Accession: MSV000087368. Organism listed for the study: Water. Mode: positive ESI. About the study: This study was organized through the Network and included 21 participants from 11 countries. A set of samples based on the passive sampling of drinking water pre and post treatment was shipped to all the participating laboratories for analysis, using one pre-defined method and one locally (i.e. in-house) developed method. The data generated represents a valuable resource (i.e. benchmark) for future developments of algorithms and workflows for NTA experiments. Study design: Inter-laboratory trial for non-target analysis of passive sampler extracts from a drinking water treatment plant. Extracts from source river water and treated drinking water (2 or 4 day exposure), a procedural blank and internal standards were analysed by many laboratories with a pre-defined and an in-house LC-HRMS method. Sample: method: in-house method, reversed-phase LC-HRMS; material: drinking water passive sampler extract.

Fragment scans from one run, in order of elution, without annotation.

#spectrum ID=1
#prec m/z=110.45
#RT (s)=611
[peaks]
(55.9339 97);
(56.9412 34);
(57.9338 21);
(58.0643 100);
(59.0721 34);
(59.9286 10);
(60.9864 8);
(65.0368 7);
(67.9327 5);
(70.0632 5);
(71.9274 11);
(71.9298 8);
(72.9370 48);
(77.0348 5);
(77.0373 7);
(80.0481 9);
(81.9369 84);
(91.0538 20)

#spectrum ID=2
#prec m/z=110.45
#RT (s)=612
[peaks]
(55.9339 82);
(56.9411 30);
(57.9338 20);
(58.0643 100);
(59.0720 25);
(59.9297 9);
(60.9853 5);
(62.9279 6);
(65.0379 6);
(70.0632 5);
(71.9298 10);
(72.9358 85);
(77.0360 7);
(80.0455 6);
(80.0480 9);
(81.9356 65);
(91.0538 18);
(97.9668 6)

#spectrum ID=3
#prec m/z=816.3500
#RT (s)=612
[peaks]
(355.0658 8);
(404.9910 100);
(405.0136 10);
(405.9918 12);
(457.8656 8);
(531.9002 80);
(532.9108 13);
(558.8911 31);
(631.9471 12);
(649.9417 8);
(668.7916 8);
(686.7919 79);
(687.8040 19);
(704.8859 8);
(759.8595 10);
(777.8633 49);
(778.8699 13);
(799.8454 21)

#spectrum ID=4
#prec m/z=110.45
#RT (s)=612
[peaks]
(53.0378 5);
(55.9339 100);
(56.9411 31);
(57.9328 18);
(58.0643 93);
(59.0720 25);
(59.9286 8);
(60.9842 6);
(60.9864 5);
(67.9338 5);
(70.0644 5);
(70.9414 6);
(71.9286 9);
(72.9358 79);
(77.0372 7);
(80.0493 8);
(81.9369 72);
(91.0524 16)

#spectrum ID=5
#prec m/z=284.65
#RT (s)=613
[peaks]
(56.0474 4);
(60.0428 5);
(74.0587 9);
(86.0578 13);
(86.0617 9);
(88.0356 6);
(88.0382 10);
(102.0521 6);
(114.0534 15);
(114.0579 11);
(132.0648 100);
(133.0654 7);
(133.0686 6);
(160.0586 59);
(203.9611 4);
(203.9651 5);
(205.9590 5);
(231.9627 5)

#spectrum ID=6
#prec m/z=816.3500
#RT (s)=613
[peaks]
(404.9740 21);
(404.9966 100);
(405.9918 20);
(457.8596 13);
(531.8937 92);
(532.8914 18);
(558.8844 36);
(559.8839 11);
(631.9329 13);
(686.7919 97);
(687.8040 16);
(759.8363 12);
(759.8517 21);
(777.8516 63);
(778.8660 13);
(799.8414 21)

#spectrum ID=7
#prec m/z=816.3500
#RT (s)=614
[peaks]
(404.9910 68);
(405.9974 16);
(457.8596 12);
(531.9002 79);
(532.8947 16);
(532.9174 10);
(558.8811 40);
(559.8872 9);
(559.9005 8);
(631.9400 15);
(686.8029 100);
(687.8040 17);
(704.8747 13);
(759.8672 14);
(777.8633 84);
(778.8699 16);
(799.8295 9);
(799.8533 14)

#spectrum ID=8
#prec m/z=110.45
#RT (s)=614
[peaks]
(55.9339 71);
(56.9411 21);
(57.9349 16);
(58.0643 89);
(59.0720 23);
(59.9275 5);
(59.9297 7);
(60.9853 6);
(67.9338 5);
(70.0644 5);
(70.9402 5);
(71.9274 8);
(71.9310 5);
(72.9370 100);
(77.0372 6);
(80.0480 8);
(81.9369 45);
(91.0538 9)

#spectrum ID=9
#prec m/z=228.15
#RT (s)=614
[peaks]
(70.0632 63);
(70.0655 46);
(77.0372 68);
(91.0524 59);
(92.0492 51);
(93.0689 78);
(103.0544 45);
(105.0665 44);
(105.0709 43);
(107.0458 85);
(107.0487 77);
(121.0622 46);
(130.0671 45);
(144.0779 55);
(149.0594 100);
(190.1154 56);
(190.1213 65);
(225.1647 58)

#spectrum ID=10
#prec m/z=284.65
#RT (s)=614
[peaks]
(56.0484 4);
(56.0505 5);
(60.0417 6);
(74.0587 9);
(86.0591 16);
(88.0369 7);
(88.0395 7);
(102.0536 4);
(114.0534 23);
(114.0579 10);
(132.0648 100);
(133.0686 6);
(134.0957 4);
(160.0586 63);
(161.0637 4);
(205.9630 5);
(282.2195 4);
(282.2242 9)

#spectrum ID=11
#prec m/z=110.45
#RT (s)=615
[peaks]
(51.0207 6);
(53.0378 6);
(55.9339 100);
(56.9411 37);
(57.9338 19);
(58.0643 97);
(59.0710 30);
(59.9297 8);
(60.9853 6);
(67.9338 5);
(70.0632 6);
(71.9286 16);
(71.9310 6);
(72.9370 64);
(77.0372 9);
(80.0480 9);
(81.9369 81);
(91.0538 12)

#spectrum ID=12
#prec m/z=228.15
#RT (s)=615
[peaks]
(55.0554 49);
(77.0385 62);
(79.0538 68);
(91.0511 58);
(91.0538 71);
(92.0478 83);
(93.0675 77);
(94.0616 47);
(105.0709 49);
(107.0487 100);
(118.0642 48);
(121.0607 50);
(130.0638 91);
(144.0796 62);
(149.0577 82);
(149.0628 62);
(190.1212 92);
(225.1667 94)

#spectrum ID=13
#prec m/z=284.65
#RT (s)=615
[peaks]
(56.0474 5);
(60.0428 7);
(70.0644 4);
(74.0587 12);
(86.0578 17);
(86.0617 12);
(88.0369 11);
(102.0521 6);
(102.0564 4);
(114.0519 29);
(114.0549 21);
(132.0648 100);
(133.0654 7);
(133.0703 5);
(160.0586 93);
(161.0602 5);
(161.0655 4);
(279.0915 4)

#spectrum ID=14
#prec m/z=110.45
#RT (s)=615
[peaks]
(53.0378 5);
(53.9393 4);
(55.9339 100);
(56.9411 27);
(57.9338 20);
(58.0643 89);
(59.0731 27);
(59.9297 8);
(60.9853 5);
(65.0379 5);
(67.9338 5);
(71.9286 8);
(72.9358 51);
(77.0372 8);
(80.0493 8);
(81.9369 70);
(91.0524 9);
(97.9668 5)

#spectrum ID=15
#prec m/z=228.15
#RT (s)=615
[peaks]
(58.0643 54);
(77.0385 63);
(79.0526 56);
(91.0511 63);
(91.0538 54);
(92.0491 50);
(93.0689 62);
(106.0647 51);
(107.0473 100);
(118.0642 49);
(130.0638 72);
(144.0796 75);
(149.0560 63);
(149.0594 69);
(149.0628 49);
(190.1212 68);
(225.1646 74);
(225.1689 93)

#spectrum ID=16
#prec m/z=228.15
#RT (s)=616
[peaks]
(58.0643 80);
(70.0644 68);
(79.0526 76);
(91.0525 88);
(91.0551 94);
(92.0478 73);
(93.0703 89);
(105.0694 68);
(107.0473 85);
(121.0622 85);
(130.0623 77);
(144.0780 74);
(149.0560 99);
(149.0594 92);
(190.1213 100);
(225.1626 70);
(225.1668 88);
(225.1710 79)

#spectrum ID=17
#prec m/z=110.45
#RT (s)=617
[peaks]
(53.0368 4);
(55.9339 89);
(56.9411 25);
(57.9338 19);
(58.0643 83);
(59.0720 26);
(59.9286 8);
(60.9842 7);
(60.9864 6);
(65.0367 5);
(67.9350 5);
(71.9262 6);
(71.9286 8);
(72.9358 100);
(77.0372 7);
(80.0480 8);
(81.9369 49);
(91.0525 7)

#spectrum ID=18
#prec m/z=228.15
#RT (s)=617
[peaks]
(58.0643 56);
(77.0372 76);
(79.0526 75);
(91.0525 92);
(91.0551 81);
(92.0492 51);
(93.0676 100);
(105.0680 80);
(107.0487 66);
(121.0607 55);
(121.0638 60);
(130.0639 68);
(144.0813 51);
(149.0543 85);
(149.0594 96);
(177.0589 62);
(190.1213 58);
(225.1668 53)

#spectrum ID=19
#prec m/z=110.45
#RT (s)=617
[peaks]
(53.0378 6);
(53.9372 5);
(55.9339 100);
(56.9411 32);
(57.9327 18);
(58.0642 84);
(59.0709 24);
(59.0731 24);
(59.9286 8);
(60.9852 7);
(71.9274 8);
(71.9298 7);
(72.9358 75);
(77.0384 9);
(79.0526 5);
(80.0480 7);
(81.9368 69);
(91.0537 7)

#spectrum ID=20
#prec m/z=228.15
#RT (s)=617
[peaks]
(58.0642 47);
(70.0632 47);
(77.0360 56);
(77.0384 62);
(79.0513 55);
(91.0524 66);
(93.0662 54);
(93.0689 69);
(93.0716 68);
(105.0679 49);
(106.0632 46);
(107.0472 87);
(121.0653 50);
(130.0638 46);
(144.0762 45);
(144.0813 49);
(149.0576 100);
(149.0628 46)

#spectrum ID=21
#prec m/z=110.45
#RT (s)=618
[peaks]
(51.0217 9);
(53.0388 5);
(53.9382 6);
(55.0533 5);
(55.9339 96);
(56.9411 32);
(57.9338 19);
(58.0642 89);
(59.0720 26);
(59.9286 8);
(60.9863 9);
(67.9327 5);
(71.9286 10);
(72.9358 100);
(77.0372 9);
(80.0493 9);
(81.9368 64);
(97.9668 6)

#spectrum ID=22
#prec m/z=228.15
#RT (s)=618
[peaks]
(55.0533 60);
(58.0642 55);
(77.0372 68);
(79.0526 73);
(91.0524 80);
(92.0478 62);
(93.0689 100);
(105.0665 55);
(107.0487 83);
(110.0574 48);
(118.0627 50);
(121.0622 58);
(121.0653 69);
(130.0638 51);
(149.0576 72);
(149.0645 48);
(190.1212 59);
(225.1667 52)

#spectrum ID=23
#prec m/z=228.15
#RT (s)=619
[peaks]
(55.0523 74);
(77.0360 69);
(79.0538 52);
(91.0525 100);
(91.0551 67);
(92.0492 46);
(93.0676 80);
(107.0458 78);
(110.0574 48);
(121.0622 65);
(130.0639 64);
(144.0780 46);
(149.0560 80);
(149.0646 53);
(177.0552 47);
(190.1213 51);
(225.1647 52);
(225.1689 55)

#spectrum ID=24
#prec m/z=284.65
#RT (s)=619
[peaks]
(56.0474 6);
(60.0439 5);
(74.0563 6);
(74.0588 9);
(86.0578 16);
(86.0617 8);
(88.0369 7);
(88.0409 8);
(102.0536 5);
(114.0535 19);
(132.0633 100);
(133.0622 3);
(133.0687 4);
(160.0587 57);
(161.0602 5);
(282.2149 5);
(282.2196 3);
(282.2243 4)

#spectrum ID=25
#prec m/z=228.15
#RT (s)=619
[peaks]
(55.0523 53);
(55.0544 45);
(58.0643 48);
(77.0372 77);
(79.0513 46);
(79.0538 69);
(83.0488 46);
(91.0525 85);
(93.0676 100);
(105.0694 54);
(107.0473 80);
(110.0574 44);
(111.0435 66);
(121.0638 58);
(130.0623 51);
(130.0655 46);
(149.0560 70);
(149.0594 82)

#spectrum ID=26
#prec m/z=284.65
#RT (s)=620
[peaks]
(56.0474 5);
(56.0505 6);
(60.0417 5);
(60.0439 5);
(74.0575 10);
(74.0624 5);
(86.0565 10);
(86.0591 12);
(86.0617 9);
(88.0369 7);
(88.0395 9);
(102.0536 7);
(114.0535 18);
(114.0564 13);
(132.0633 100);
(133.0654 5);
(160.0587 64);
(161.0602 5)

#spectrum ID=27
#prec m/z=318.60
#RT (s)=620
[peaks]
(74.0696 30);
(74.0721 28);
(114.0520 44);
(126.0620 100);
(126.0652 98);
(127.0713 35);
(127.0760 36);
(128.0782 63);
(128.0813 40);
(140.0720 29);
(151.0474 57);
(170.0900 75);
(207.0848 32);
(267.1069 49);
(267.1138 30);
(285.1185 70);
(299.1281 30);
(299.1378 55)

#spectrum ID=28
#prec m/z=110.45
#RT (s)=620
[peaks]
(51.0227 7);
(53.0378 6);
(55.9339 100);
(56.9411 28);
(57.9338 21);
(57.9360 14);
(58.0643 85);
(59.0720 27);
(59.9286 8);
(60.9842 6);
(65.0379 7);
(67.9339 6);
(71.9286 9);
(72.9358 70);
(77.0372 8);
(80.0480 7);
(81.9369 70);
(91.0538 5)

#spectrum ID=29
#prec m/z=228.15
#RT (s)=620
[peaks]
(55.0534 48);
(56.0495 46);
(58.0632 63);
(77.0372 62);
(79.0538 71);
(91.0538 66);
(93.0676 82);
(93.0703 65);
(105.0680 69);
(105.0709 45);
(107.0444 47);
(107.0473 93);
(110.0560 50);
(111.0420 49);
(121.0622 64);
(149.0560 62);
(149.0594 100);
(155.0682 50)

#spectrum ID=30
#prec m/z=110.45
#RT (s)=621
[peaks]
(51.0217 6);
(55.0544 5);
(55.9339 96);
(56.9411 36);
(57.9338 22);
(58.0643 100);
(59.0720 28);
(59.9286 9);
(59.9308 5);
(60.9864 6);
(67.9339 5);
(70.0632 5);
(71.9274 8);
(72.9370 64);
(77.0372 10);
(80.0480 8);
(81.9369 68);
(91.0551 6)
